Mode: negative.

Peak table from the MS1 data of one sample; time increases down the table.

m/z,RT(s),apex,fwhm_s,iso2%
229.022,4,7.1e0,5,-
150.907,5,4.1e0,4,-
210.950,5,4.1e0,4,-
643.639,5,2.0e0,4,-
190.928,6,2.1e1,4,-
101.935,6,7.1e0,4,-
160.898,7,4.1e0,6,-
132.875,8,3.0e0,4,-
183.018,8,1.6e1,5,-
158.887,8,4.1e0,4,-
122.893,8,2.0e0,4,-
116.927,9,1.4e1,8,-
174.875,9,6.0e0,5,-
176.852,9,3.0e0,3,-
206.973,10,2.0e1,4,-
150.914,10,5.1e0,7,-
148.903,10,3.0e0,2,-
115.920,10,3.0e0,4,-
145.934,11,1.2e1,4,-
100.930,11,7.0e0,6,-
112.983,11,2.0e0,4,-
334.794,12,3.0e0,4,-
174.880,12,1.1e1,4,-
146.894,12,4.1e0,4,-
353.851,12,3.0e0,5,-
178.978,13,1.8e1,5,-
162.980,13,1.5e1,3,-
117.933,13,6.1e0,3,-
210.946,13,6.6e0,3,-
164.896,14,4.5e0,4,-
162.991,15,1.0e1,6,-
138.009,15,3.2e0,2,-
162.895,15,1.2e1,6,-
128.929,15,3.0e0,4,-
173.871,16,1.4e1,5,-
100.949,16,3.7e0,4,-
136.915,17,4.1e0,3,-
164.892,18,4.1e0,2,-
183.018,19,1.6e1,6,-
165.910,19,7.1e0,5,-
160.896,21,9.1e0,4,-
217.855,21,8.4e0,4,-
118.995,21,8.1e0,18,-
101.938,21,4.1e0,3,-
206.973,21,1.5e1,6,-
134.985,22,1.4e1,7,-
262.857,22,8.1e0,4,-
387.785,22,3.0e0,5,-
100.932,22,4.1e0,3,-
115.921,22,4.1e0,4,-
173.864,23,9.8e0,3,-
178.973,23,9.1e0,8,-
118.989,23,6.1e0,7,-
129.880,24,4.1e0,9,-
117.931,24,4.1e0,4,-
424.790,24,3.0e0,5,-
176.861,24,3.0e0,8,-
159.896,25,1.0e1,5,-
145.927,25,6.1e0,4,-
195.907,25,5.1e0,2,-
162.980,25,1.0e1,6,-
218.863,27,7.1e0,3,-
151.922,27,4.1e0,4,-
160.884,28,7.1e0,3,-
130.893,28,4.1e0,8,-
104.928,29,3.0e0,2,-
151.922,29,4.1e0,4,-
162.988,30,1.0e1,5,-
496.748,30,3.0e0,7,-
216.858,30,3.0e0,4,-
178.979,30,9.7e0,5,-
183.013,31,1.6e1,6,-
134.869,32,4.1e0,3,-
190.926,32,1.7e1,5,-
117.930,32,4.1e0,4,-
174.878,33,7.1e0,3,-
134.989,33,2.0e1,7,-
146.880,33,2.0e0,4,-
206.976,34,1.8e1,5,-
322.843,34,2.0e0,6,-
103.921,35,1.0e1,9,-
100.954,36,6.1e0,3,-
176.836,36,4.1e0,5,-
217.871,36,1.0e1,4,-
116.925,37,1.7e1,4,-
183.017,37,1.5e1,6,-
263.871,37,9.2e0,7,-
117.938,37,4.4e0,5,-
182.897,37,3.0e0,4,-
607.690,37,2.0e0,4,-
101.940,38,7.1e0,3,-
423.775,38,2.0e0,6,-
146.942,39,2.1e1,7,-
116.933,39,1.5e1,3,-
173.871,39,1.0e1,4,-
207.918,39,3.0e0,5,-
104.926,39,3.0e0,5,-
112.990,40,4.1e0,4,-
118.992,40,1.2e1,4,-
159.896,41,6.1e0,4,-
543.859,42,2.1e1,3,-
666.818,42,1.7e1,2,-
882.795,42,1.6e1,4,-
893.780,43,3.0e1,2,-
1090.772,43,2.2e1,3,-
734.829,43,2.2e1,3,-
910.749,43,1.7e1,4,-
786.781,43,1.6e1,3,-
922.745,43,1.4e1,3,-
992.790,43,3.3e1,2,-
1004.764,43,3.2e1,3,-
1103.773,43,2.8e1,3,-
863.814,43,2.0e1,3,-
1236.711,43,1.5e1,2,-
914.771,43,1.4e1,4,-
434.869,44,3.1e1,3,-
1009.732,44,1.6e1,3,-
459.881,44,9.2e0,3,-
132.979,44,8.1e0,4,-
198.959,45,1.8e1,3,-
153.998,53,2.5e1,4,-
604.004,53,2.7e1,5,-
168.891,55,9.1e0,3,-
362.720,55,2.7e1,5,-
103.922,55,2.3e1,3,-
234.891,56,3.2e1,4,-
145.063,57,3.4e1,6,-
195.907,57,2.5e1,5,-
211.901,57,2.4e1,6,-
473.157,57,3.6e1,4,-
129.019,57,3.6e1,4,-
146.045,57,3.1e1,4,-
119.034,57,2.9e1,3,-
161.043,58,3.5e1,4,-
838.092,58,2.1e1,4,-
131.041,58,2.0e1,3,-
226.804,58,1.6e1,5,-
137.007,59,3.2e1,6,-
189.005,59,1.5e1,5,-
116.008,60,1.0e1,6,-
368.817,60,2.6e1,3,-
423.036,61,1.4e1,3,-
424.039,61,1.2e1,5,-
323.032,62,3.6e1,6,-
247.842,62,3.0e1,9,-
239.905,62,8.1e0,3,-
248.850,63,2.3e1,5,-
288.818,63,1.1e1,3,-
144.003,63,7.7e0,4,-
312.954,63,1.1e1,2,-
200.949,63,8.1e0,5,-
549.057,64,1.5e1,3,-
101.027,64,6.1e0,4,-
359.947,65,1.1e1,5,-
154.898,65,5.1e0,5,-
152.898,65,2.8e1,11,-
326.907,65,2.4e1,8,-
161.042,66,6.1e0,4,-
399.951,66,1.6e1,5,-
394.939,66,6.1e0,4,-
167.879,66,4.1e0,5,-
286.806,67,1.8e1,5,-
127.046,67,6.2e0,6,-
224.880,67,1.3e1,5,-
134.868,68,1.3e1,8,-
116.931,68,1.3e1,4,-
549.052,68,8.1e0,2,-
146.046,68,7.3e0,3,-
422.022,68,3.2e1,4,-
741.124,68,8.1e0,4,-
102.951,69,7.1e0,4,-
371.953,69,7.1e0,4,-
101.020,69,4.1e0,4,-
651.939,69,3.0e0,5,-
324.896,70,1.9e1,4,-
340.936,70,9.1e0,3,-
158.944,70,7.1e0,6,-
173.009,71,2.2e1,8,-
158.937,71,7.1e0,4,-
112.987,71,2.2e1,16,-
176.028,71,1.6e1,5,-
189.005,71,1.1e1,4,-
618.955,71,8.3e0,5,-
643.173,72,3.3e1,7,-
438.035,72,3.1e1,5,-
401.955,72,3.1e1,6,-
341.926,72,1.2e1,5,-
419.970,72,9.1e0,5,-
129.018,72,1.0e1,6,-
437.046,73,1.8e1,5,-
145.013,74,7.1e0,6,-
337.084,74,6.8e0,4,-
102.945,74,8.1e0,4,-
183.014,75,2.0e1,8,-
230.848,75,7.1e0,5,-
138.006,75,3.2e0,5,-
172.001,76,8.1e0,3,-
145.933,76,4.1e0,7,-
617.953,76,1.0e1,6,-
112.990,76,9.1e0,4,-
